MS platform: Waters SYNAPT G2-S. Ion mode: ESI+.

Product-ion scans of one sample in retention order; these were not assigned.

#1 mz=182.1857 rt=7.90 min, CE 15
<pre>
51.0047: 27.3
54.9738: 28.5
63.9213: 53.3
72.8896: 29.1
76.0048: 23.6
90.9908: 58.8
98.9737: 23.6
117.8356: 46.7
120.9448: 69.1
166.8893: 100.0
</pre>

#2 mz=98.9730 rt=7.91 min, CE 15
<pre>
55.7682: 37.2
67.7280: 100.0
</pre>

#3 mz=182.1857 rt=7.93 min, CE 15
<pre>
54.9856: 66.7
98.9719: 38.5
109.0870: 46.1
112.0752: 89.7
142.0339: 100.0
</pre>

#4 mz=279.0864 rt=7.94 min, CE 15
<pre>
136.9957: 5.1
170.0247: 10.2
173.0473: 5.5
201.0410: 100.0
202.0454: 33.3
225.0679: 13.8
247.1143: 4.6
279.0852: 47.2
</pre>

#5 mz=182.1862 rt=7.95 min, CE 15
<pre>
70.8861: 43.2
77.9103: 100.0
87.0689: 75.4
93.9338: 83.1
97.1000: 87.3
98.9704: 41.9
107.9478: 41.5
117.0027: 56.8
128.9237: 55.1
182.1876: 63.6
</pre>

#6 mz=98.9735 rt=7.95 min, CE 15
<pre>
61.5738: 42.4
63.6985: 19.5
83.2998: 100.0
</pre>

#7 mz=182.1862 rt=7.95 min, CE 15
<pre>
83.0830: 59.3
96.3992: 43.2
98.9758: 100.0
103.8132: 46.9
130.4741: 19.8
182.1866: 85.2
</pre>

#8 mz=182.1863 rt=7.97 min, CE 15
<pre>
53.0512: 100.0
55.9788: 33.8
60.8920: 55.9
62.0089: 75.0
92.0777: 94.9
97.0032: 34.6
103.1275: 36.0
105.9216: 82.4
113.0951: 36.8
132.8805: 33.8
</pre>

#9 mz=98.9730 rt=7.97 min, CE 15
<pre>
50.9660: 100.0
57.2402: 45.6
57.9348: 28.4
75.8180: 55.6
96.9457: 29.6
</pre>

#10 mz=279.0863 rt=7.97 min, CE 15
<pre>
97.0576: 10.5
128.0605: 5.9
163.0743: 7.0
171.0317: 10.5
173.0425: 5.9
201.0419: 100.0
202.0458: 9.0
237.0950: 5.9
265.1060: 9.8
279.0864: 57.0
</pre>

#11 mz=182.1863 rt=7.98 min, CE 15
<pre>
83.0845: 45.3
98.9713: 100.0
100.1101: 28.1
147.0214: 59.4
156.1157: 67.2
158.1011: 50.0
</pre>

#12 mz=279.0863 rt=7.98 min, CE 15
<pre>
154.0736: 10.5
165.1011: 18.5
171.0321: 15.0
173.0488: 10.7
174.0503: 11.9
188.1566: 17.3
201.0411: 100.0
202.0436: 30.2
236.1302: 12.9
279.0882: 86.9
</pre>

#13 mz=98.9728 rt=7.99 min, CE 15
<pre>
57.4752: 100.0
62.6192: 39.5
92.1508: 52.6
</pre>

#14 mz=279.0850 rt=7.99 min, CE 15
<pre>
95.0031: 7.7
133.0154: 5.5
148.1630: 5.5
152.0606: 8.4
153.0637: 5.4
162.0686: 6.3
183.0305: 4.8
201.0424: 100.0
202.0425: 6.5
263.7584: 5.3
</pre>

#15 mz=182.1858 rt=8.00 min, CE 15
<pre>
80.0481: 28.9
98.9710: 34.0
110.0206: 81.7
137.1056: 45.3
141.0959: 30.2
141.9880: 45.3
168.8469: 27.7
182.1865: 100.0
</pre>

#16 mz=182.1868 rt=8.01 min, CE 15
<pre>
61.0712: 50.7
75.9303: 94.9
80.9371: 39.8
99.0516: 41.3
103.8813: 25.4
122.0660: 44.2
129.1315: 67.4
140.8511: 74.7
162.8670: 40.6
164.0152: 100.0
</pre>

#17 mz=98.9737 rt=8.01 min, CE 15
<pre>
54.1303: 100.0
60.9434: 29.4
69.2159: 33.3
75.2691: 14.7
</pre>

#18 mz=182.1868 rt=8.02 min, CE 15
<pre>
82.9959: 47.7
98.9747: 81.5
102.9661: 58.4
182.1846: 100.0
</pre>

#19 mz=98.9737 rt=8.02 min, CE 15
<pre>
50.1260: 100.0
</pre>

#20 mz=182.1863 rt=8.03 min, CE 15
<pre>
53.0451: 73.4
74.0864: 31.1
74.9909: 28.4
81.0791: 100.0
86.0695: 44.6
115.9644: 26.6
124.1310: 61.7
145.8425: 36.5
158.9616: 23.4
173.9570: 72.9
</pre>

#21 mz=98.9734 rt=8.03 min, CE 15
<pre>
50.3760: 30.8
53.9916: 40.4
69.8564: 42.3
71.1815: 100.0
85.8463: 42.3
</pre>

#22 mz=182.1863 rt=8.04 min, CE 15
<pre>
107.0593: 60.3
124.9652: 25.0
127.1107: 100.0
128.0576: 42.5
</pre>

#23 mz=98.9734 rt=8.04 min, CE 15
<pre>
69.1446: 100.0
</pre>

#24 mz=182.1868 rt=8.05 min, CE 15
<pre>
57.0205: 27.6
98.0859: 28.7
100.1122: 27.2
110.0790: 35.0
124.9725: 46.1
133.0987: 35.8
134.0522: 100.0
134.8199: 35.4
135.1638: 61.8
172.0454: 29.1
</pre>

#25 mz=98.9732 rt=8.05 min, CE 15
<pre>
54.5718: 85.2
77.3412: 100.0
78.8267: 54.8
</pre>

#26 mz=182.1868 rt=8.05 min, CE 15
<pre>
98.9732: 35.6
100.1093: 46.1
123.0533: 41.1
125.0752: 100.0
126.0539: 37.5
</pre>

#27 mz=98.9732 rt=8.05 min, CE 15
<pre>
61.5206: 100.0
84.9784: 34.1
96.5696: 95.5
</pre>

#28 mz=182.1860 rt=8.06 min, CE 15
<pre>
77.0501: 19.6
78.0222: 14.1
83.1005: 12.1
100.0196: 16.6
111.8500: 100.0
128.9074: 12.6
150.1233: 7.5
155.0572: 14.0
167.1138: 10.1
173.9050: 9.5
</pre>

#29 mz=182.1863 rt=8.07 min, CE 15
<pre>
64.0734: 57.1
83.9889: 39.7
84.8807: 73.8
89.9209: 46.0
98.9745: 57.2
116.0460: 100.0
123.8682: 38.9
132.8337: 43.7
145.0785: 48.4
166.1823: 51.6
</pre>

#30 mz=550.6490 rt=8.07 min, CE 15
<pre>
117.9540: 28.8
136.0589: 100.0
226.9972: 35.1
227.8195: 30.9
261.1201: 59.2
305.0094: 40.2
311.7903: 48.6
380.1357: 46.9
418.9315: 32.6
444.5457: 66.4
</pre>
